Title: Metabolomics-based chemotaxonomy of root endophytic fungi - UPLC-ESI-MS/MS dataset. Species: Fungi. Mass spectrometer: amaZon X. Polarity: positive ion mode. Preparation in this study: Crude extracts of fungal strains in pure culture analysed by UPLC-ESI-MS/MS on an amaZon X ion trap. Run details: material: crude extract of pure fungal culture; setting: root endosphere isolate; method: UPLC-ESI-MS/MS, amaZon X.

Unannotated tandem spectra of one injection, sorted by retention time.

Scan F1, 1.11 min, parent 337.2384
205.047 100
267.031 79
189.054 60
249.060 28
143.067 26
231.040 24
206.057 12
221.045 11
268.035 10
190.036 7
144.067 6
232.039 5
319.159 5
250.072 5
115.094 3
203.059 3
222.118 3

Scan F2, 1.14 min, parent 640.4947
196.134 100
214.094 48
427.291 33
527.276 27
593.694 21
621.025 19
428.237 15
528.180 13
197.088 13
612.209 12
619.305 12
599.116 10
358.994 10
560.910 9
575.815 9
613.380 8
337.866 8
392.053 8
605.797 8
359.170 7
526.991 7
592.686 7
597.419 6
345.227 6
565.900 6
576.744 6
595.931 6
622.460 6

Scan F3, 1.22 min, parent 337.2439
205.085 100
267.039 87
189.047 61
249.049 26
143.066 26
231.055 22
221.057 14
206.083 14
268.098 11
190.049 9
250.122 4
115.139 3
232.035 3
203.090 3
319.168 2
193.151 2
222.030 2

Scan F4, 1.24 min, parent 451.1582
406.025 100
407.028 80
389.068 25
408.007 13
363.022 9
409.030 8
345.022 8
256.994 7
388.065 7
381.049 4
364.049 4
387.100 2

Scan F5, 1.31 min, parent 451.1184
406.013 100
406.997 78
389.037 34
408.018 17
363.045 14
388.110 11
345.023 11
408.977 11
347.064 3
363.961 3
239.036 3
256.938 3
397.827 3
390.025 3
434.111 2
405.115 2
407.474 2
266.950 2
387.019 2
429.394 2
380.990 2
254.009 2

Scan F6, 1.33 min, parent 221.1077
135.162 100
176.022 95
191.085 79
155.803 67
189.036 60
174.116 60
163.144 56
190.106 54
106.147 52
202.928 52
161.056 48
198.893 46
178.991 39
206.049 34
204.021 28
205.788 26
191.837 25
195.928 24
185.021 22
177.168 17
193.990 17
202.121 12
213.089 11
136.991 10
201.967 10
178.017 9
193.109 8
197.986 7

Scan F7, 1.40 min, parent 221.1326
205.963 100
163.099 66
119.100 54
203.078 47
159.115 44
198.992 38
166.053 37
169.960 34
173.928 33
197.963 31
190.176 30
175.056 28
202.865 23
200.959 23
148.053 21
123.084 21
177.084 20
219.022 19
139.177 16
202.120 15
199.866 13
201.904 11
161.083 10
180.927 8
164.111 7
149.167 3

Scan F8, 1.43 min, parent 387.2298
343.020 100
325.033 94
344.024 21
326.089 18
324.010 15
299.028 12
345.020 9
370.165 9
368.023 8
300.085 7
253.056 7
341.990 7
368.968 6
369.184 5
191.990 4
250.976 4
248.078 4
373.102 4
327.047 4
323.111 4
191.010 3
326.309 3
367.107 3
316.928 3
266.994 3
286.167 3
284.985 3
383.901 3

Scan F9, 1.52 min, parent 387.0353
325.025 100
343.051 89
324.019 32
369.185 18
343.958 12
342.216 12
324.742 11
346.156 10
344.251 10
350.167 10
284.050 10
298.997 9
367.959 9
322.965 8
238.131 8
367.086 8
351.985 8
248.959 8
371.053 7
340.952 7
368.681 7
201.084 7
282.978 6
300.076 6
320.103 5
327.153 5
255.053 5
251.022 5

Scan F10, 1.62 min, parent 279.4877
219.094 100
260.088 59
202.928 49
149.051 46
262.119 45
200.965 45
208.114 43
234.921 38
220.004 29
251.266 28
167.176 26
169.191 25
233.887 23
245.178 22
204.892 21
263.139 20
206.928 16
173.084 16
228.919 16
253.757 15
179.974 15
180.959 15
244.116 15
261.159 13
196.178 13
257.900 13
262.834 13
251.866 13

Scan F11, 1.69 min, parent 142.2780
110.162 100
124.085 74
113.979 27
128.928 18

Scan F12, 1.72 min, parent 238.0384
206.057 100
218.126 25
219.114 19
206.975 15
213.892 10
118.114 9
220.178 9
208.835 8
191.995 7
133.167 6
195.115 6
192.967 6
130.991 6
210.022 5
189.896 4
201.085 3
215.835 3
175.148 3
147.080 3
134.959 3
195.852 2
177.147 2

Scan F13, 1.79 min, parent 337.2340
205.079 100
267.024 91
189.030 82
249.060 41
143.082 30
231.066 27
206.066 20
268.033 16
221.056 14
190.028 8
250.067 8
232.166 6
203.080 5
222.116 4
115.104 4
193.020 3
319.161 3
144.078 2

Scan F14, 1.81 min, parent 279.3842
219.142 100
261.121 72
207.987 51
180.096 48
204.960 43
220.021 38
236.022 36
259.966 35
245.181 33
214.272 32
146.834 31
262.085 29
167.013 27
260.152 26
277.839 26
232.897 26
217.053 24
185.179 23
263.151 21
165.095 20
207.021 20
233.959 19
107.053 19
148.979 18
267.772 17
244.210 17
153.022 16
232.084 15

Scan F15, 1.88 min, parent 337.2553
267.036 100
205.078 99
189.040 69
249.071 33
143.043 29
231.053 25
206.105 17
221.053 13
190.019 11
268.046 10
250.067 6
232.077 4
203.033 4
115.143 4
144.028 3
320.024 2
193.098 2

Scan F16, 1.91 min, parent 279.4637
218.986 100
219.979 81
261.271 53
262.931 49
260.964 37
263.137 34
200.931 34
109.054 33
225.053 30
193.960 29
137.106 27
245.118 27
180.043 25
242.928 23
150.147 22
162.084 22
139.115 20
115.116 19
152.906 18
235.991 17
188.960 16
164.108 15
173.029 15
207.053 15
182.044 14
264.834 14
228.897 14
261.834 14

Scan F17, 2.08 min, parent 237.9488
206.073 100
118.058 22
152.051 16
218.055 15
213.821 14
221.095 11
218.995 10
175.144 7
191.032 6
138.084 6
123.129 5
207.084 4
150.111 4
115.053 3
207.952 3
186.053 3
136.896 3
189.931 2

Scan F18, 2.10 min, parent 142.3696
125.084 100
114.923 28
114.015 23

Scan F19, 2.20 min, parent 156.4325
124.041 100
138.021 52
137.022 29
140.084 26
125.083 12
114.955 10
129.074 3

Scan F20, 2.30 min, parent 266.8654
205.083 100
189.019 72
143.027 45
249.002 23
247.059 17
248.039 12
206.061 11
203.081 11
114.041 10
220.029 9
249.959 9
224.112 8
221.052 7
189.975 6
207.049 6
243.928 5
221.234 5
231.032 5
150.147 5
111.110 5
247.809 5
239.055 4
223.144 4
148.897 4
109.115 4
206.197 4
144.104 4
215.053 4

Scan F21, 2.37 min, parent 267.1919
189.026 100
205.070 68
143.016 44
249.054 30
190.042 20
206.135 14
247.211 13
221.117 13
230.960 10
207.008 9
235.116 7
247.986 6
222.992 6
239.057 5
217.022 5
203.018 3
135.147 3
238.803 3
210.959 3
220.190 3
194.053 3
191.050 3
175.979 3
204.116 2
203.173 2
250.032 2

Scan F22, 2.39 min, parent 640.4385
196.135 100
214.063 28
427.234 25
528.293 20
612.241 15
527.181 14
594.977 12
445.171 11
359.170 10
508.523 9
593.631 9
527.384 9
595.938 9
594.487 9
575.954 8
576.834 8
292.169 8
580.764 7
612.010 7
602.028 6
611.491 6
592.475 6
602.781 6
314.022 6
268.134 6
608.554 6
581.618 6
629.709 5

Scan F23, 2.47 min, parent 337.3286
205.100 100
267.036 71
189.047 71
249.044 34
143.068 26
206.065 20
231.048 19
221.041 18
268.042 11
190.048 8
250.061 6
203.107 4
232.024 4
222.093 4
115.096 3
303.257 2
319.049 2

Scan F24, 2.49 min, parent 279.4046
219.059 100
220.110 59
263.259 46
243.138 35
148.938 34
176.951 31
149.178 30
264.210 28
202.095 27
171.178 24
119.039 22
180.017 22
153.053 20
234.937 19
153.928 18
260.985 18
133.053 17
208.897 17
246.209 17
136.085 17
176.210 17
245.240 15
260.037 15
277.086 14
261.995 14
262.278 12
250.254 12
238.803 12

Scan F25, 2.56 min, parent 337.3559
205.093 100
189.041 84
267.031 83
249.070 25
231.070 24
143.056 23
206.121 21
221.065 14
267.978 14
190.044 8
250.073 7
115.136 6
203.089 4
232.038 4
144.087 3
319.145 3
193.009 3
204.004 2

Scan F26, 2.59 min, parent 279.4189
219.014 100
260.986 65
219.951 38
167.062 37
187.146 35
123.083 35
260.068 28
242.959 27
204.967 23
180.128 23
163.207 21
177.111 19
208.007 18
201.066 17
181.998 17
268.022 17
189.213 16
241.990 14
263.115 14
255.272 13
166.209 13
261.146 13
180.839 12
221.210 12
245.178 12
204.240 11
172.936 11
208.180 11

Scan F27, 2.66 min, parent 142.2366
125.082 100
128.959 53
122.178 47

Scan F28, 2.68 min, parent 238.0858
206.037 100
207.027 20
192.012 12
195.954 11
143.116 6
175.009 5
220.051 5
149.147 4
192.924 4
177.022 4
117.990 4
219.170 4
108.022 3
213.772 3
208.948 3
200.897 3
194.938 3
178.115 3
163.115 3
217.991 3
159.085 2
152.116 2
135.147 2
178.989 2

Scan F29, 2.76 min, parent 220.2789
202.108 100
161.180 77
203.144 22
119.053 8
177.053 7
200.898 6
178.115 6
189.993 5
142.991 5
187.116 5
162.124 4
178.955 4
204.865 4
198.962 4
193.084 3
175.115 3
190.989 2

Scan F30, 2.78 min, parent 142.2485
124.147 100
116.020 29

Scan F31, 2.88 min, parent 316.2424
299.086 100
312.961 64
184.115 57
296.936 54
273.828 50
296.340 50
124.149 44
283.005 43
270.989 39
288.948 38
301.977 36
298.107 34
185.053 33
294.006 32
217.036 30
287.022 30
300.904 29
296.158 27
122.053 27
216.085 26
310.741 26
227.977 25
106.142 25
289.710 25
259.303 23
128.131 23
274.153 22
191.011 21

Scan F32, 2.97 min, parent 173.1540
130.994 100
153.084 97
126.966 47
143.114 39
116.022 36
154.866 26
143.928 18
155.094 16
129.107 14
111.082 9
132.896 6
153.989 5
141.955 5
139.972 3

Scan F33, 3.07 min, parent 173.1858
153.137 100
148.959 37
141.872 24
155.115 16
131.082 13
143.054 10
149.991 7
129.080 3

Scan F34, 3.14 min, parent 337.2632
205.078 100
189.035 75
267.048 70
249.051 27
143.053 25
231.052 23
206.116 14
221.123 12
268.029 7
190.045 7
295.931 6
319.042 5
115.100 4
203.056 3
232.122 3
222.071 2
289.953 2
315.119 2
193.039 2

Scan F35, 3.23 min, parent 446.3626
430.965 100
385.045 85
386.992 60
222.957 32
250.984 31
431.985 30
412.980 29
342.981 29
266.971 27
415.983 27
252.949 26
359.038 23
224.916 22
344.970 22
388.019 20
429.021 16
400.986 13
413.971 13
370.982 13
385.969 13
251.938 13
383.093 13
402.999 12
430.012 12
223.882 12
360.025 11
221.952 11
316.984 11

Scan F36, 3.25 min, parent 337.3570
205.114 100
267.033 97
189.049 81
249.061 38
143.067 32
231.064 32
322.103 27
206.066 19
268.046 18
295.888 17
221.113 14
315.939 13
319.110 8
203.100 7
115.118 6
190.004 6
314.786 6
318.023 5
320.303 5
315.364 4
317.312 4
249.997 3
319.966 3
144.036 3
331.830 3
193.079 3
318.737 3
313.920 3

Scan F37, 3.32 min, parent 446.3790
385.010 100
386.968 61
431.028 55
384.038 41
230.148 33
429.030 26
383.105 23
222.994 20
431.987 19
344.951 18
385.981 17
429.898 17
387.954 17
359.005 16
415.945 16
402.997 15
412.977 14
236.881 14
357.050 14
417.101 14
250.964 14
266.908 14
369.037 14
398.993 14
331.025 13
342.905 13
231.166 12
312.942 11

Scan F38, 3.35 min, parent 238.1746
206.065 100
196.109 72
178.083 49
219.046 29
220.967 22
137.048 15
220.047 13
207.087 11
201.143 11
218.095 10
161.069 10
203.115 6
197.009 6
219.237 6
175.087 5
178.902 5
167.023 5
137.976 5
138.929 4
215.095 4
179.082 4
163.067 4
210.191 3
195.021 3
191.064 3
118.097 3
222.161 3
221.932 3

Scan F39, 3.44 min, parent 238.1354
206.028 100
219.159 14
178.115 11
196.086 10
118.104 8
192.037 6
208.059 5
220.035 5
196.934 4
217.945 4
133.012 4
119.115 3
190.990 3
163.118 3
197.868 3
195.059 3
137.050 3
211.179 3
203.127 2

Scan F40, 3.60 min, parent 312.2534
177.046 100
145.079 71
188.031 65
178.041 11
117.131 6
175.096 5
189.024 5
146.084 4
206.060 4
176.157 4
295.017 2

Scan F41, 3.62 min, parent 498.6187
435.203 100
310.042 90
308.051 48
437.151 46
436.171 21
309.070 9
434.218 7
247.047 4
290.075 3
480.981 3
307.063 3
482.094 3
480.194 2
441.918 2
434.712 2
422.047 2
171.014 2

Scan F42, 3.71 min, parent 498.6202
435.184 100
310.024 81
437.143 45
308.033 44
436.128 15
290.060 8
452.240 7
454.031 5
453.162 5
306.021 4
442.033 4
229.125 4
307.017 4
481.107 4
482.131 4
479.159 4
455.063 4
434.053 4
480.030 4
475.077 3
288.008 3
439.917 3
470.689 3
459.179 3
386.028 3
245.139 3
337.177 3
424.181 3

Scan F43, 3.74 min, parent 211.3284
183.122 100
194.123 37
170.109 13
184.115 12
138.113 11
166.119 11
155.127 10
192.996 9
191.050 9
127.079 7
153.147 7
175.051 7
167.134 4
195.083 4
182.811 3

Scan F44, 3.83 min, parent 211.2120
191.096 100
170.153 87
193.058 71
139.096 70
181.100 67
163.116 62
125.116 42
179.116 33
110.052 31
183.136 27
149.147 27
155.085 24
180.148 23
191.960 20
151.897 19
189.146 18
153.990 16
109.116 11
194.105 7
173.080 6
165.985 6
150.987 4
173.862 4
133.081 4
119.042 3
184.856 2
178.165 2

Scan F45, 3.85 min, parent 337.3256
205.059 100
267.027 93
189.028 73
249.060 38
231.094 30
143.070 25
221.077 13
206.077 11
268.033 10
190.025 7
250.071 6
203.082 4
232.061 4
115.058 3
318.985 3
320.018 3
318.004 2

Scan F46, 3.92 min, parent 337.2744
205.056 100
267.041 94
189.048 79
249.071 39
143.072 30
231.060 27
268.080 13
206.106 13
221.100 12
190.006 8
319.051 7
231.974 7
250.083 7
203.102 5
320.134 5
144.053 4
222.067 3
115.119 3
233.200 2
292.088 2
193.034 2
321.059 2

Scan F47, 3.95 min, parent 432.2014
415.207 100
403.110 29
430.249 20
416.204 18
216.062 14
136.059 11
414.093 9
184.121 4
404.116 4
369.066 3
412.296 3
226.077 3
177.097 3
412.993 3
385.193 2
142.128 2
221.039 2
398.246 2
396.995 2
372.118 2
387.971 2
342.165 2

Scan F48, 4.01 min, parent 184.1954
142.094 100
165.088 76
137.154 34
109.093 33
128.066 24
164.078 7
165.993 6
125.164 4
124.132 4
129.084 2

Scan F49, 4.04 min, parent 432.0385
415.161 100
216.094 65
430.270 60
369.060 50
403.105 43
414.091 21
368.064 19
416.259 15
310.087 15
250.933 14
388.003 12
198.002 12
415.988 12
370.064 11
355.242 11
372.998 10
184.024 10
416.842 10
386.875 9
384.959 9
413.345 8
379.097 8
389.307 8
402.023 8
385.856 8
344.067 8
299.028 7
326.027 7

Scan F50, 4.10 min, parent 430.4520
234.100 100
267.181 86
398.262 79
412.275 58
413.200 35
415.204 31
207.115 29
399.278 28
219.113 26
209.145 22
394.299 22
235.068 22
310.067 21
195.156 20
221.200 19
206.243 18
166.078 18
233.090 17
181.075 17
384.198 16
249.086 15
154.102 15
414.239 15
126.143 15
216.094 15
193.210 15
252.044 13
368.419 11

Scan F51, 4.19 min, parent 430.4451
412.262 100
415.236 76
413.130 54
216.105 52
184.106 45
384.081 45
332.019 45
267.152 45
398.344 42
234.103 38
384.859 31
396.921 28
310.045 27
371.201 27
250.218 27
411.042 26
404.195 25
414.111 24
215.047 24
413.359 22
402.697 21
405.960 20
397.792 20
215.749 20
403.681 19
225.012 18
299.891 18
183.138 18
